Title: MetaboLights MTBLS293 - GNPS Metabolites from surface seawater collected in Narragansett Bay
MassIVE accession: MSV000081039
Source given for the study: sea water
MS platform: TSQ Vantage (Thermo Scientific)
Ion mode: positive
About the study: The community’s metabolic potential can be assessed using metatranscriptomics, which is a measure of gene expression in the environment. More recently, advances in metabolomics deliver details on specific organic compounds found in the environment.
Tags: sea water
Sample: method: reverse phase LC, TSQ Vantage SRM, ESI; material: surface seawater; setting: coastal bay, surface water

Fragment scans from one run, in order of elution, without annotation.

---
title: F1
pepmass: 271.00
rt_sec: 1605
x: [225.895,253.087,256.109]
abundance: [100,14,4]

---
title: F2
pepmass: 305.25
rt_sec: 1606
x: [287.133,259.157,221.179,249.078,223.190,209.130,177.177,235.228,269.197,212.112,207.076,277.126,191.205,163.171,288.176,263.295,189.028,199.143]
abundance: [100,65,38,27,26,26,24,23,23,22,21,21,19,19,16,14,13,13]

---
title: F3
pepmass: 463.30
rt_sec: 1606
x: [337.201,445.198,380.437,382.182,378.236,296.020,381.342,377.203,294.046,333.259,394.841,444.196,446.147,403.205,169.953,235.268,293.160,306.196]
abundance: [100,88,59,50,31,29,25,25,23,21,18,17,15,14,14,14,14,13]

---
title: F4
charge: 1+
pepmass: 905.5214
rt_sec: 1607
x: [513.280,887.576,595.434,507.144,858.902,577.192,768.600,547.363,844.557,657.433,553.352,751.724,565.567,651.421,258.976,638.045,617.433]
abundance: [100,24,23,17,13,13,10,8,8,7,7,6,5,5,5,5,4]

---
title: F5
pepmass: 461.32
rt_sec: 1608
x: [461.318,293.210,443.324,380.276,294.326,378.066,415.279,416.321,171.024,346.958,393.434,412.091,442.458,424.315,379.125,337.234,333.012,319.381]
abundance: [100,79,29,24,13,12,11,10,10,8,8,6,5,5,5,5,4,4]

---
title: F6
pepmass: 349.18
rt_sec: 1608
x: [307.051,313.193,331.182,332.135,266.255,299.291,292.990,248.846,189.170,265.130,290.232,291.066,264.048,250.300,271.999,292.173,322.287,225.237]
abundance: [100,25,24,23,20,19,13,12,11,11,11,10,9,9,9,9,9,8]

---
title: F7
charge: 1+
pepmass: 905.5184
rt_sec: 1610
x: [513.333,514.404,595.349,577.272,657.436,845.612,651.413,511.426]
abundance: [100,23,18,7,6,5,4,4]

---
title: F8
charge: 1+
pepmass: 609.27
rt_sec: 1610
x: [591.216,531.249,592.182,559.192,549.304,577.261,515.236,563.268,548.271]
abundance: [100,32,14,12,12,9,6,6,5]

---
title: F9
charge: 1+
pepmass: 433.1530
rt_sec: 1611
x: [415.304,414.319,392.182,391.249,293.104,373.120,265.209,372.354,412.843,281.161,408.758,334.388,279.254,278.712,296.775,382.881,405.305,361.197]
abundance: [100,60,33,24,23,23,18,16,15,15,9,9,9,8,7,7,6,6]

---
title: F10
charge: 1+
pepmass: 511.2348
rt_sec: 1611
x: [493.281,429.184,333.151,453.101,459.327,492.353,455.226,365.196,328.306,469.130,443.309,335.309,283.237,457.462,350.327,283.978,484.296,475.220]
abundance: [100,99,61,30,27,25,23,19,19,18,17,16,15,14,12,12,12,11]

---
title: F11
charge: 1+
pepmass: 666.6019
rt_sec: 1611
x: [607.343,648.676,606.499,605.867,648.101,433.396,546.031,649.319,256.290,549.400,609.378,584.401,617.305,630.140,441.412,561.144,498.507,489.577]
abundance: [100,54,53,49,40,27,22,21,21,21,20,19,19,19,15,14,14,13]

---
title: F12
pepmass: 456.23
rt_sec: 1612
x: [411.120,439.155,438.391,437.361,289.159,271.202]
abundance: [100,77,13,7,5,4]

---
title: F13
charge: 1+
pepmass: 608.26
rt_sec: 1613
x: [591.266,531.222,536.231,548.294,549.252,559.260,576.197,577.158,547.261,515.227,492.297,448.319,563.305,198.208,535.230]
abundance: [100,34,24,24,21,13,9,8,6,6,5,5,5,5,5]

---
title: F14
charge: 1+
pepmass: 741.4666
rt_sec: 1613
x: [681.241,722.993,723.820,536.527,679.572,604.318,377.251,467.336,605.169,504.322,699.556,597.739,379.218,636.920,423.257,685.071,468.249,399.202]
abundance: [100,77,69,47,45,44,43,37,37,28,26,26,25,24,22,22,21,21]

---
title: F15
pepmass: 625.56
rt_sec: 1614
x: [538.285,607.175,581.295,565.279,566.195,608.421,539.294,582.317,521.198,537.248,551.389,522.196,607.708,373.164,568.923,369.265]
abundance: [100,89,59,51,34,26,25,22,20,12,12,8,7,5,5,4]

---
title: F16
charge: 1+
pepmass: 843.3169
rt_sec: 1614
x: [433.086]
abundance: [100]

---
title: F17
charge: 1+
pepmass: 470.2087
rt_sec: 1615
x: [411.137,451.252,453.078,373.218,435.296,333.099]
abundance: [100,17,15,6,5,5]

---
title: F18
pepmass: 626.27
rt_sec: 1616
x: [538.269,607.165,608.270,539.250,565.261,566.118,581.300,521.248,582.217,522.224,551.538,537.313,373.147,567.297]
abundance: [100,84,50,45,45,44,41,27,23,14,10,10,5,5]

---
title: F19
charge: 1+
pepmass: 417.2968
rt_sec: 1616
x: [249.071,398.931,372.216,357.244,388.454,250.167,381.075,279.257,289.097,376.022,371.281,293.252,399.464,401.376,335.229,398.262,402.000]
abundance: [100,19,14,11,10,9,8,7,6,6,6,5,5,5,5,5,5]

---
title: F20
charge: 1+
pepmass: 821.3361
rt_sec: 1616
x: [411.153,326.927,761.473,369.147,760.768,701.547,724.050,700.997,802.250,752.388,665.487,742.275]
abundance: [100,33,32,27,12,10,6,5,5,4,4,4]

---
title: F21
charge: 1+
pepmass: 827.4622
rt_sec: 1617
x: [417.285,791.082,745.490,659.270,758.902,797.837,701.648,670.076,507.498,710.144,645.478,810.560,533.432,767.899]
abundance: [100,20,16,15,13,9,7,6,6,5,5,5,5,4]

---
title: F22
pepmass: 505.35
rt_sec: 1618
x: [337.101,377.210,487.235,199.090,338.159,436.731,215.182,469.256,318.964,488.103,381.392,445.436]
abundance: [100,19,15,13,7,6,5,5,5,5,5,4]

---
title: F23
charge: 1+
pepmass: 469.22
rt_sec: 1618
x: [451.265,408.281,401.056,386.252,424.185,409.216,241.197,441.278,356.346,413.353,259.977,443.750,449.833,450.477,201.213,417.365,404.276,190.048]
abundance: [100,40,36,33,30,29,26,26,19,18,15,15,15,14,14,13,13,13]

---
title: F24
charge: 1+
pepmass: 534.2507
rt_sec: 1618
x: [411.181,516.520,515.284,478.267,489.163,299.221,409.146,408.440,451.404,475.534,267.080,505.103,448.222,255.226,423.457,506.371,452.434,492.387]
abundance: [100,85,83,63,44,37,36,36,35,33,21,21,19,18,18,18,18,17]

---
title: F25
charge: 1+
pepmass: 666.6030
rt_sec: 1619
x: [607.446,626.321,608.362,649.311,411.077,623.335,547.535,609.344,650.442,585.828,415.287,595.417,378.401,358.994,471.552,599.884,409.222,339.162]
abundance: [100,32,27,25,19,19,19,18,18,16,14,14,13,11,10,10,9,9]

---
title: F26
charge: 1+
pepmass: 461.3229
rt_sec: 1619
x: [461.320,293.120,294.012,333.115,337.096,171.076,295.117,380.265,443.332]
abundance: [100,87,22,11,8,6,5,4,4]

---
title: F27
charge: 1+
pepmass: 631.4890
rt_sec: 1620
x: [631.493,319.246,375.218,588.412,494.662,613.204,253.176,585.726,504.966,581.351,451.378,453.426,587.293,555.170,614.328,573.313,335.190,480.395]
abundance: [100,92,39,34,25,21,18,16,13,12,11,11,11,11,11,11,10,10]

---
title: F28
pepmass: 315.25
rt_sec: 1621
x: [241.049,184.992,258.978]
abundance: [100,17,17]

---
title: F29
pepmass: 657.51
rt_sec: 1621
x: [319.231,375.388,638.888,639.462,597.303,640.156,308.271,505.476,497.337,521.635,553.426,525.502,611.263,342.925,541.020,359.411,561.153,589.182]
abundance: [100,43,25,23,19,17,15,13,12,11,11,11,10,10,10,9,9,9]

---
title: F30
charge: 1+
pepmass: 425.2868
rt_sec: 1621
x: [425.291,407.163,357.107,369.145,397.073,389.255,408.407,397.836,350.039,286.190,218.814,380.983,342.260,281.149,355.208,378.916,293.340,384.278]
abundance: [100,20,15,6,5,5,5,5,4,4,4,3,3,3,3,3,3,3]

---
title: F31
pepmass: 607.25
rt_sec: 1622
x: [547.207,548.250,531.285,589.340,588.594]
abundance: [100,41,8,8,7]

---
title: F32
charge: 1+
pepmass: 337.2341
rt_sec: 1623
x: [319.163,281.252,320.280,269.062,295.243,301.262,237.271,255.200,174.803,135.079,250.125,308.967,197.988,163.132,259.285,176.996,318.397,293.282]
abundance: [100,85,60,45,39,39,36,32,31,29,29,29,26,25,23,22,22,21]

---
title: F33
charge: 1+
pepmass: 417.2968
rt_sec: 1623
x: [249.065,293.196,249.986,400.211,333.141,350.274,155.068,372.137,325.400,127.081,251.118,375.383,347.022,377.303,400.722,401.339,332.263,171.007]
abundance: [100,34,30,17,13,12,9,8,6,6,6,5,5,5,5,5,5,5]

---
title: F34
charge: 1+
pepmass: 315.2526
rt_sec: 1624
x: [242.121,241.090,260.061,185.044,185.975,259.015]
abundance: [100,28,13,11,10,5]

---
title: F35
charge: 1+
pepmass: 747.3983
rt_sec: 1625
x: [337.253,728.666,704.901,679.042,435.275,700.934,469.454,703.170,463.315,630.470,665.402,710.742,687.307,729.548,544.144,705.420,677.485,581.972]
abundance: [100,45,32,28,26,23,22,22,21,19,19,18,18,17,16,16,16,13]

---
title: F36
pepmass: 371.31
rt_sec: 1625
x: [258.961,146.862,128.883,240.826,329.117,353.203,110.928,290.099,355.198,354.245,227.115,234.992,289.099,328.140,311.308]
abundance: [100,64,53,41,31,12,11,7,7,6,5,5,5,5,4]

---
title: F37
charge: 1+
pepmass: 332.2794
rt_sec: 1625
x: [315.106,314.363,250.173,121.135,274.982,200.124,169.897,254.109]
abundance: [100,18,17,9,6,5,5,5]

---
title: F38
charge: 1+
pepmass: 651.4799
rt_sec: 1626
x: [337.225,591.238,514.820,633.221,531.137,634.030,623.333,446.831,541.022,473.344,582.573,601.493,569.787,521.246,608.659,537.347,522.976,509.087]
abundance: [100,78,51,47,32,26,23,23,20,17,14,13,13,12,11,11,11,11]

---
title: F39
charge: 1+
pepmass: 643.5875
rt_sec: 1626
x: [625.388,607.094,585.645,626.409,562.618,523.384,507.093,527.496,449.230,526.565,575.330,636.168,545.426,476.330,608.385,233.159,441.231,433.399]
abundance: [100,66,66,56,50,43,41,36,35,33,33,33,32,32,30,29,27,27]

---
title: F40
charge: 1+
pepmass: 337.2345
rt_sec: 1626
x: [256.269,320.255,319.114,321.177,191.237,282.139,279.179]
abundance: [100,12,8,6,5,5,5]

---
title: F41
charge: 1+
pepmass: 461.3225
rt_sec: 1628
x: [293.102,294.121,443.324,333.285,199.162,170.917,415.376]
abundance: [100,16,12,11,8,6,5]

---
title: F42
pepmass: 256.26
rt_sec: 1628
x: [101.938,87.964,115.929,186.157,130.035,143.981,200.202,238.091,82.893,95.130,96.923,228.178,223.035,251.210,113.976,124.953,158.167,194.166]
abundance: [100,99,52,31,27,19,18,11,10,10,9,7,7,7,7,7,7,6]

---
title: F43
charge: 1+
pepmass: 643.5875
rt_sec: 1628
x: [627.384,626.560,562.453,515.581,567.446,422.862,613.235,565.319,484.135,586.585,321.339,617.506,608.337,306.352,545.152,348.414,517.608,335.310]
abundance: [100,99,75,74,72,68,52,50,47,46,45,41,41,39,38,36,36,34]

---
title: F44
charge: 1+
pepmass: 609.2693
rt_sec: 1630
x: [592.244,593.242,532.266,533.193,560.379]
abundance: [100,63,10,8,5]

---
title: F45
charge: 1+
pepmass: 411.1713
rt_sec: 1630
x: [370.134,369.102,227.008]
abundance: [100,54,12]

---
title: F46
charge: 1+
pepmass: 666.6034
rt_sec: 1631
x: [411.191,607.372,606.350,649.171,546.267,584.404,605.287,598.848,256.191,242.219,617.548,410.315,365.048,552.294,530.217,608.217,487.346,237.190]
abundance: [100,77,61,54,21,19,17,15,13,13,13,11,10,9,9,8,8,8]

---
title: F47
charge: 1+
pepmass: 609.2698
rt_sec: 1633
x: [591.225,592.246,531.267,532.276,559.266]
abundance: [100,56,11,7,4]

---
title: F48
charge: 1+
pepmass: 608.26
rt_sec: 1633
x: [591.271,536.226,548.276,549.290,531.203,590.684,576.141,547.285,589.295,448.217,515.323,492.228,559.305,535.209,521.217]
abundance: [100,47,37,30,13,11,9,9,8,6,5,5,5,5,4]

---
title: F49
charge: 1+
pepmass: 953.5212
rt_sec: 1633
x: [679.331,677.236]
abundance: [100,17]

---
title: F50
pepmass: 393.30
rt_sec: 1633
x: [281.160,375.097,365.209,286.995,295.248,311.302,325.145,251.161,343.290,227.176,267.031,226.222,348.189,376.393,303.285,150.958,352.288,351.427]
abundance: [100,27,14,10,9,9,9,8,8,8,7,7,7,7,7,7,6,5]

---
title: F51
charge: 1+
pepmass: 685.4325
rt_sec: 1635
x: [667.331,602.405,642.385,649.298,333.205,625.387,548.664,666.346,431.211,657.613,639.400,549.780,676.186,616.641,537.849,600.038,611.195,626.068]
abundance: [100,37,30,30,28,23,23,23,22,22,22,21,20,18,16,16,15,14]

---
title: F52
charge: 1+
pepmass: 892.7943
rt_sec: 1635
x: [832.510,874.578,559.482,857.981,824.580,344.845,756.585,697.282,617.119,846.266,766.407,744.007,654.844,427.233,750.166,313.206,633.169,575.029]
abundance: [100,34,27,22,21,19,19,18,17,16,16,13,12,12,11,11,10,9]

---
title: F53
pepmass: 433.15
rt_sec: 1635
x: [414.282,415.151,391.172,408.959,392.086,390.122,388.270,404.239,409.927,389.300,293.177,347.278,372.920,399.402,320.187,265.013,181.180,297.182]
abundance: [100,60,36,31,18,16,14,13,12,12,12,10,9,9,8,8,7,7]

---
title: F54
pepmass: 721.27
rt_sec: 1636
x: [661.446,660.476,561.386,702.342,703.369,676.246,467.149,584.783,601.440,560.559,693.408,615.624,311.308,251.071,652.757,603.187,640.814,600.224]
abundance: [100,26,14,11,11,10,10,9,7,7,7,7,6,6,5,5,5,5]

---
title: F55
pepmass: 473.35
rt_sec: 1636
x: [413.247,431.175,295.143,455.260,454.392,431.872,392.347,135.150]
abundance: [100,99,25,17,10,9,5,5]

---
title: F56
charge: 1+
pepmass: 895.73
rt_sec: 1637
x: [835.773,458.902,877.469,835.139,859.655,621.631,768.415,593.380,662.418,826.313,616.739,752.939,775.163,579.834,857.353,851.011,876.722,598.201]
abundance: [100,25,25,24,20,19,17,17,16,13,13,13,12,10,10,10,9,8]

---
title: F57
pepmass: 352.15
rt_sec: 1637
x: [334.215,270.256,335.321,301.356,293.272,336.296,333.219,268.168,323.253,259.281,163.172,291.136,216.046,310.927,282.188,317.140,284.054,284.800]
abundance: [100,60,59,46,46,43,34,30,29,26,25,25,24,22,20,20,18,18]

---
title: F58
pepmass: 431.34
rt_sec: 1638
x: [413.263,362.732,294.935,373.062]
abundance: [100,44,8,4]

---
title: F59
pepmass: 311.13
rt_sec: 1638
x: [142.867,228.246,293.194,242.962,135.076]
abundance: [100,12,12,9,5]

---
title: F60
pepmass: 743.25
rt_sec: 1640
x: [725.263,663.203,683.385,724.391,551.718,547.378,699.289,645.311,535.030,663.738,468.978,615.251,713.916,359.289,574.533,393.464,575.221,566.919]
abundance: [100,88,77,37,30,26,23,22,21,19,18,17,16,16,16,15,14,13]
